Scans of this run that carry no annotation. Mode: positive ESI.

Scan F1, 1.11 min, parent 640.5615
#MZ;rel. int.
186.1229;6
196.1116;100
197.1126;19
214.1280;42
399.1048;4
427.2272;26
428.2388;11
527.2368;39
528.2452;10
529.2642;5
612.3235;14
613.3417;7

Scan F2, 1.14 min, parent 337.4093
#MZ;rel. int.
115.1083;5
143.0741;31
144.0514;3
189.0325;82
190.0524;7
203.0589;4
205.1103;100
206.0708;16
221.1024;13
231.0629;26
232.0419;4
249.0575;24
250.0704;6
267.0306;86
268.0558;14
319.1219;3

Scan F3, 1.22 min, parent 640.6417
#MZ;rel. int.
185.9601;5
196.0958;100
197.1142;7
214.0913;37
215.1017;6
426.9988;3
427.2431;22
428.2121;9
445.0857;5
527.2461;17
528.1983;9
612.3097;16
613.2653;4

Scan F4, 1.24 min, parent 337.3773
#MZ;rel. int.
115.1180;4
143.0557;27
144.0918;4
189.0197;68
190.0452;9
205.0824;100
206.0992;15
221.0615;13
231.0620;29
232.0382;4
249.0579;34
250.0505;7
267.0467;84
268.0532;14

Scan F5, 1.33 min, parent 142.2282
#MZ;rel. int.
114.0518;100
115.1783;79
122.3032;34
124.0217;65

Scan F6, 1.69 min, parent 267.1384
#MZ;rel. int.
143.0369;38
189.0045;100
190.1342;3
203.0900;5
205.0852;88
206.0721;13
212.2722;4
220.0899;10
221.0370;23
231.1100;3
232.1116;3
237.9444;3
243.2411;3
244.8740;4
247.2291;5
247.9914;5
249.1252;19
250.0790;6
257.2094;3

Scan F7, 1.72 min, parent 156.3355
#MZ;rel. int.
101.0513;76
114.8963;28
124.0705;100
125.0841;83
128.0829;22

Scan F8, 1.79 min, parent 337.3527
#MZ;rel. int.
115.1271;4
143.0722;24
144.0697;3
189.0220;75
190.0284;9
193.0999;3
203.0470;4
205.0771;100
206.0864;19
221.1031;12
222.0579;4
231.0544;25
249.0600;30
250.0826;3
267.0612;75
268.0682;11

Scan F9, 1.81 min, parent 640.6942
#MZ;rel. int.
186.0437;4
196.0998;100
197.1100;12
214.1051;47
215.1399;4
314.1447;3
425.1865;13
427.2043;23
428.2029;5
445.1616;4
527.2822;28
528.2233;10
611.8750;4
612.2700;18
613.3246;10
613.8096;3

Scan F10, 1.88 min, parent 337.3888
#MZ;rel. int.
115.1187;6
143.0951;32
144.0735;3
189.0530;71
190.0580;9
203.0642;4
205.0982;100
206.1152;13
221.0510;16
231.0732;23
249.0288;27
250.0488;8
267.0490;87
268.0688;10
319.2198;4

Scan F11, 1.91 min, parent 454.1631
#MZ;rel. int.
198.0428;17
210.0004;22
238.0559;65
266.0975;24
269.0344;51
269.9981;18
294.0267;17
295.0280;21
307.0625;23
309.0872;19
313.0074;31
321.0991;21
337.0579;17
352.1595;17
366.0910;18
375.1140;35
376.0529;21
378.1287;25
380.1374;57
383.8851;21
391.0659;18
393.1141;89
408.0845;99
409.1320;29
426.1922;23
435.2153;26
436.0090;90
437.0658;100

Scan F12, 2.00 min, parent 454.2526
#MZ;rel. int.
209.9926;13
226.0401;18
227.0812;17
235.0302;14
236.9843;13
238.0627;100
238.9885;25
252.0468;16
265.9896;15
269.0514;39
271.0015;16
293.0128;15
306.9876;17
313.0606;26
336.0715;15
350.1231;16
375.1617;30
376.0451;20
380.0946;38
384.9062;13
386.0565;18
393.1128;78
394.1385;45
408.0697;69
409.1662;31
426.0590;21
436.0648;100
437.0487;57

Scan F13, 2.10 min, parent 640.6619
#MZ;rel. int.
186.1386;11
196.1420;100
197.1279;9
214.1015;69
215.1119;11
314.1143;6
325.1300;3
398.8488;4
425.1689;10
427.2338;49
428.1334;9
429.2746;3
444.9490;9
527.2591;37
528.2644;7
529.3023;4
575.9680;4
577.0189;4
612.3152;16
613.3616;5
622.7949;6

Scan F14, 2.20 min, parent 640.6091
#MZ;rel. int.
196.1184;100
197.1175;10
198.1103;4
214.0909;44
215.0891;4
268.1253;5
314.1357;7
427.2113;29
428.2632;3
445.2062;3
527.2397;36
528.4153;11
542.1681;4
593.9971;5
612.3137;13
613.0917;3
617.5223;4
621.4054;5
622.2400;7

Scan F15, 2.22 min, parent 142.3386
#MZ;rel. int.
113.8990;100
114.0793;66
123.9898;75

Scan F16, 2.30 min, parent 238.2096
#MZ;rel. int.
110.1158;4
117.9825;18
135.0103;4
161.1463;3
163.1047;9
177.1006;3
177.8342;4
179.1959;9
191.9648;5
192.9983;4
206.0404;100
207.0738;10
208.9010;7
219.0510;37
220.0379;4
221.1178;6

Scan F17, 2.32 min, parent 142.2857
#MZ;rel. int.
114.0378;100
124.0532;62
124.9892;27

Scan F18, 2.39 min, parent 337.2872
#MZ;rel. int.
115.0737;6
143.0806;22
144.1066;4
189.0329;80
190.0120;10
205.0897;100
206.1038;14
221.0925;17
222.0626;3
231.0612;26
232.0675;4
249.0410;25
250.0945;5
267.0663;83
268.0303;12

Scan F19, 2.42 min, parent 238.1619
#MZ;rel. int.
118.0448;23
132.9844;6
135.1468;8
145.0846;3
157.0219;5
160.8809;6
162.0833;5
178.0818;5
179.0216;3
180.1470;5
190.9588;3
191.8757;6
192.0317;5
193.0262;5
206.0429;100
207.0692;7
215.9725;4
216.8022;4
217.9340;8
219.1586;15
221.1432;6

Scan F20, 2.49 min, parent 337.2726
#MZ;rel. int.
115.0966;5
143.0432;24
144.0609;3
189.0451;78
190.0233;9
203.0355;6
205.0741;100
206.0952;13
221.0791;20
231.0467;28
232.0971;5
249.0685;25
250.0421;4
267.0550;85
268.0716;10

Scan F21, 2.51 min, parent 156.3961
#MZ;rel. int.
116.1805;51
124.0611;100
125.0833;20

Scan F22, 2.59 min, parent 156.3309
#MZ;rel. int.
114.0531;100
124.0807;61
137.5117;7

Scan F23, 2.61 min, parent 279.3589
#MZ;rel. int.
118.1050;43
132.0840;12
138.9923;17
147.1319;20
148.0714;11
163.0844;60
173.1534;49
179.1778;16
179.9241;43
182.1720;21
189.0845;11
190.0254;11
197.1157;12
201.0810;52
201.7804;16
217.0531;16
219.0755;100
219.9799;25
234.0218;18
234.9390;43
243.1656;45
249.0219;21
254.2409;23
259.9716;14
261.0960;10
261.7888;19
263.1492;26
265.2407;18

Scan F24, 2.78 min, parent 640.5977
#MZ;rel. int.
196.1541;100
197.0766;13
214.0813;47
215.1208;7
232.1046;3
359.1501;6
427.2224;24
428.0950;4
428.3883;5
429.1806;5
445.1341;10
446.3271;4
527.2412;40
528.2170;14
529.3157;7
559.0120;4
576.9214;3
583.0341;3
592.8920;4
607.7095;3
612.0518;7
612.3600;6
613.2416;7
620.9593;4
621.6986;3
623.3257;5
623.8257;4
639.0220;3

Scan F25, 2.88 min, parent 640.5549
#MZ;rel. int.
186.0189;4
196.1209;100
197.1093;8
214.1310;46
215.0916;4
310.1180;4
400.0536;5
427.2025;19
428.1574;9
499.3755;3
527.2092;27
528.2629;6
595.0853;4
602.5895;3
612.3189;16
613.3257;5
620.6378;3
621.7283;4
622.8813;3

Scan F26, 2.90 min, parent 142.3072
#MZ;rel. int.
101.1108;65
113.0521;28
114.0583;23
123.9818;100
132.0529;57

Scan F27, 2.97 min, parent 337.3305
#MZ;rel. int.
115.1072;4
143.0327;30
189.0293;77
190.0602;9
203.0617;3
205.0960;100
206.0968;17
221.0604;15
231.0633;26
232.0479;4
249.0732;31
250.0677;5
267.0812;87
268.0652;14
319.0213;3

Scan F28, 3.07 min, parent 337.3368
#MZ;rel. int.
115.1108;4
143.0745;28
144.0735;3
189.0310;82
190.0251;8
203.0875;5
205.0903;100
206.1198;18
221.1151;17
231.0777;27
232.0466;3
249.0474;27
250.0213;5
267.0447;90
268.0337;13
319.1282;3

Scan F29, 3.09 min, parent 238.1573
#MZ;rel. int.
118.0374;17
133.0579;7
152.1399;4
168.0217;4
177.2093;3
177.9858;8
185.1469;8
192.0622;12
201.1156;5
203.1500;4
206.0415;100
207.0068;12
209.0298;3
219.1654;14
220.0275;4

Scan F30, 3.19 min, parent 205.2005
#MZ;rel. int.
149.0567;23
155.9592;15
160.0525;9
162.9848;12
173.9897;6
185.8963;22
186.9319;100

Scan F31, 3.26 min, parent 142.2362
#MZ;rel. int.
113.9541;29
115.0525;100
124.1662;19

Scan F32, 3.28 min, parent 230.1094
#MZ;rel. int.
128.0303;13
156.0490;11
170.1158;100
171.0909;7
184.0493;5
198.0763;12
212.0707;19

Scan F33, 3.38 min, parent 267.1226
#MZ;rel. int.
135.1472;3
143.0141;51
144.0770;9
178.9906;6
180.0795;4
189.0245;100
189.9969;6
205.0995;98
206.1112;15
209.1304;3
212.1353;6
217.0408;7
220.0428;8
221.0577;14
221.9844;8
231.0365;3
247.9638;5
249.0508;44
250.0146;12
253.9906;3
257.1467;3

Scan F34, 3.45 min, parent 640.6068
#MZ;rel. int.
186.1525;6
196.1160;100
197.0801;9
214.0910;56
226.0229;3
410.1781;4
427.2135;32
429.1249;5
444.9409;6
465.9972;3
512.2177;4
527.2787;28
528.3165;10
548.9597;4
549.9595;4
583.1110;3
592.8815;7
593.0198;3
612.3178;15
613.4576;4
616.7188;4
621.6117;4
622.1278;5
623.0211;3
623.8034;10
633.3972;4

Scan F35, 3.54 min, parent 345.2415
#MZ;rel. int.
169.0339;12
313.1072;100
314.0815;21
327.1157;12
328.0735;4

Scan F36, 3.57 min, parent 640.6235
#MZ;rel. int.
196.0961;100
197.0428;9
214.1103;58
215.1461;7
314.1607;5
394.1473;5
427.2059;29
427.9988;4
428.2266;4
429.1830;3
445.1284;9
464.8347;3
505.5281;3
527.2769;39
528.2858;10
563.9910;3
576.0687;6
577.1636;6
578.4637;4
579.0255;7
593.7703;8
602.7783;4
611.9625;5
612.2814;12
621.9562;4
622.3799;4
623.1116;7
623.9730;6

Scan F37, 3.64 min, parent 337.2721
#MZ;rel. int.
115.1056;7
143.0606;34
144.0690;4
189.0385;81
189.9942;7
203.0766;4
205.0811;100
206.1280;20
221.0776;16
231.0730;26
232.0735;5
249.0424;26
250.0585;7
267.0583;88
268.0498;11
319.1757;4

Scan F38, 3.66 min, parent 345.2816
#MZ;rel. int.
157.0317;10
169.0662;18
170.9854;7
199.0052;12
201.0529;7
227.0481;16
234.0803;10
237.0842;7
244.8342;7
282.1438;7
283.9271;7
285.0144;10
286.1469;7
287.8844;7
289.0845;9
300.1296;15
301.1832;8
313.0771;100
314.0346;34
317.0263;8
322.9231;14
325.9266;10
326.2272;13
327.1337;81
328.0451;61
328.9397;9
329.1865;13
341.8080;6

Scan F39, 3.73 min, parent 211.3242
#MZ;rel. int.
110.0530;6
124.9904;4
138.1268;13
139.1776;6
141.1521;6
155.0841;3
165.1743;4
166.1568;4
167.2051;5
170.0374;22
179.1161;6
180.1354;9
182.1156;5
182.8033;7
183.1665;100
191.0531;9
192.1116;4
193.1122;29
194.0923;15
194.8969;9

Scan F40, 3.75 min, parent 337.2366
#MZ;rel. int.
115.0874;4
143.0259;28
144.1067;3
189.0421;61
190.0138;7
203.0702;4
205.0708;100
206.0750;14
221.1139;17
231.0528;23
232.0575;6
249.0886;34
250.0742;3
266.0999;3
267.0377;64
268.0501;10

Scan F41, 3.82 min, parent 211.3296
#MZ;rel. int.
105.0756;18
110.1470;24
122.9902;5
138.1156;8
140.0444;36
155.0573;55
166.0095;46
167.9901;7
170.0776;84
179.0778;34
183.0013;16
183.2173;12
186.9597;20
193.1119;100
194.0224;9
195.8967;13

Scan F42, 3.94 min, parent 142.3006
#MZ;rel. int.
112.1112;15
120.3581;62
123.1207;100

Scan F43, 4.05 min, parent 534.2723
#MZ;rel. int.
211.1284;16
213.1238;54
214.1159;5
326.1787;100
327.1643;17
391.1175;5
419.2018;10

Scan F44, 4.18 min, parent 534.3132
#MZ;rel. int.
183.1350;5
211.1356;13
213.1024;57
214.1217;6
326.1720;100
327.1347;18
419.1350;17

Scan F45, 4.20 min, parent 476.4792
#MZ;rel. int.
341.3657;5
401.0818;5
411.9990;3
413.0608;4
415.1246;8
426.0369;5
428.8768;4
432.1227;22
456.9492;8
458.2628;3
459.2160;100
460.1537;25
460.3018;3
461.2878;3
464.0414;3
470.1814;3

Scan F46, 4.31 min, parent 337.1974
#MZ;rel. int.
115.0646;4
143.0391;37
144.0248;3
189.0418;87
190.0561;9
193.0516;3
205.0880;100
206.1403;12
221.0614;16
222.0594;4
231.0592;30
232.0521;3
249.0354;39
250.0353;4
267.0303;92
268.0908;7
319.1798;6
320.1656;3

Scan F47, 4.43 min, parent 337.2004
#MZ;rel. int.
115.1010;6
143.0934;26
189.0536;76
190.0121;5
193.1033;5
203.0392;5
205.0978;100
206.0923;12
221.0563;12
231.0438;25
232.0938;4
249.0694;27
250.0958;4
267.0323;91
268.0179;9
320.1435;3

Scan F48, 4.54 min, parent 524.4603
#MZ;rel. int.
169.1411;9
197.1137;21
198.1074;4
310.1198;6
312.1500;58
313.1178;9
381.2352;18
382.2072;4
409.2155;100
410.2086;22
411.2013;3
454.0308;4

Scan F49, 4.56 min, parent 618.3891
#MZ;rel. int.
217.1050;6
245.0944;8
360.1653;28
361.2000;7
475.1208;22
476.1432;7
477.0808;4
503.1086;100
504.1238;26
505.0817;5

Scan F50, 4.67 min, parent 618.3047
#MZ;rel. int.
217.1195;6
245.1270;10
360.1247;21
361.2107;8
475.1299;21
476.0823;6
503.1004;100
504.1126;23
505.0666;4

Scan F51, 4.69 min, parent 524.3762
#MZ;rel. int.
197.1172;8
263.0930;22
312.1122;48
313.0957;8
326.1525;8
381.2643;24
389.9131;8
392.0169;9
408.1089;27
409.2230;100
409.9165;8
410.1816;13
411.2233;15
436.1533;8
437.1413;8
453.9887;45
455.0322;16
461.0518;9
462.0991;10
463.1058;14
464.3405;8
478.0295;7
488.0091;8
505.0371;19
506.1657;17
507.0071;13
507.2150;17
508.0157;14

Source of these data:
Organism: Fungi
Instrument: amaZon X
Preparation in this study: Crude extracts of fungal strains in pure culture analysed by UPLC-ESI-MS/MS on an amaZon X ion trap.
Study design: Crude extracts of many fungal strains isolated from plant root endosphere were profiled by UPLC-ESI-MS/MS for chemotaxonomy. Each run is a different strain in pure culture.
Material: crude extract of pure fungal culture
Method: UPLC-ESI-MS/MS, amaZon X
Setting: root endosphere isolate
Data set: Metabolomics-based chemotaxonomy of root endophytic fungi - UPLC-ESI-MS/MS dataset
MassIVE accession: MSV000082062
